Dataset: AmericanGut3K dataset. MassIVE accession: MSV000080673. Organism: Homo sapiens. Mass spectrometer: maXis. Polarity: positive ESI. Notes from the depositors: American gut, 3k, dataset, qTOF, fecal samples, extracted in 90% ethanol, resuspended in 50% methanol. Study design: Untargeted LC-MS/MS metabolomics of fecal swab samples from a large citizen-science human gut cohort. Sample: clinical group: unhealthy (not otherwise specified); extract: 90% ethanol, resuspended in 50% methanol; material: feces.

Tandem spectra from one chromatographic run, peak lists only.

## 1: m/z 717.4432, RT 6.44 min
strong (>30%): 715.4612 717.4445
medium (5-30%): 227.2016 309.2801 714.4882 714.5242
weak (<5%): 133.0856 215.1334 325.2714 367.2075 415.2799 555.5008 661.4124 690.8798

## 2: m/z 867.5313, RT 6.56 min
strong (>30%): 867.5331
medium (5-30%): 228.2060 863.5473 864.5501 865.5586
weak (<5%): 161.1197 171.1438 223.1490 227.1967 626.3413 627.3641 753.4333 807.3699 864.9867

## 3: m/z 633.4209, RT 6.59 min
strong (>30%): 633.4196
medium (5-30%): 630.4333 631.3928 631.4323 631.8790
weak (<5%): 221.1411 227.2023 255.2428 303.2290 317.2568 523.2815 569.3129 629.4283 630.3997

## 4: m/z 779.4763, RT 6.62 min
strong (>30%): 321.2391 779.4784
medium (5-30%): 227.2009 776.5170
weak (<5%): 177.1159 228.2038 322.2439 325.2738 723.3980 733.4614 775.5197 777.3961 777.4387 777.4941

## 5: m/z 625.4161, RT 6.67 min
strong (>30%): 227.2007 622.0289
medium (5-30%): 228.2036 477.9875 540.0060 623.0324
weak (<5%): 133.0859 245.9371 267.9405 269.9358 325.2749 331.9543 393.9682 475.9947

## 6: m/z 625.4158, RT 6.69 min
strong (>30%): 227.2009 622.0300
medium (5-30%): 228.2029 540.0080 623.0316
weak (<5%): 133.0859 243.9426 245.9372 255.2341 331.9518 393.9714 415.9744 477.9870 558.0184

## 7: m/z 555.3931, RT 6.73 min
strong (>30%): 227.2005
medium (5-30%): 228.2043 255.2317 555.3929
weak (<5%): 89.0579 133.0851 177.1084 205.1053 229.2116 256.2361 509.3669 544.8539 552.8710 553.3314

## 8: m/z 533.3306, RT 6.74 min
strong (>30%): 227.2004 255.2330 533.3300
medium (5-30%): 89.0608 133.0908 177.1118 256.2355 458.2797 530.3060 530.8499 531.3047 531.3543 531.3853
weak (<5%): 522.3383

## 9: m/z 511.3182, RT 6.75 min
strong (>30%): 227.2005 255.2313 511.3181
medium (5-30%): 89.0595 133.0845 228.2039 256.2365
weak (<5%): 95.0858 144.0773 177.1103 188.1063 465.3430 500.3242 509.3376

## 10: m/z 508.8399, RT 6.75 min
strong (>30%): 227.2004 255.2314
medium (5-30%): 89.0596 133.0853 228.2044 256.2348
weak (<5%): 177.1132 188.1042 210.1147 211.2098 257.2390 465.3412 500.3255 507.2930

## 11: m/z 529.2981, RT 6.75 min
strong (>30%): 255.2318 529.2990
medium (5-30%): 89.0604 133.0827 256.2358 457.2782
weak (<5%): 227.2024 303.1037 458.2856 522.3387 522.8339 526.3192 526.3538 526.8299

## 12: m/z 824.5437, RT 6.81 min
strong (>30%): 824.5430
weak (<5%): 255.2324 256.2355 595.3306 820.5952
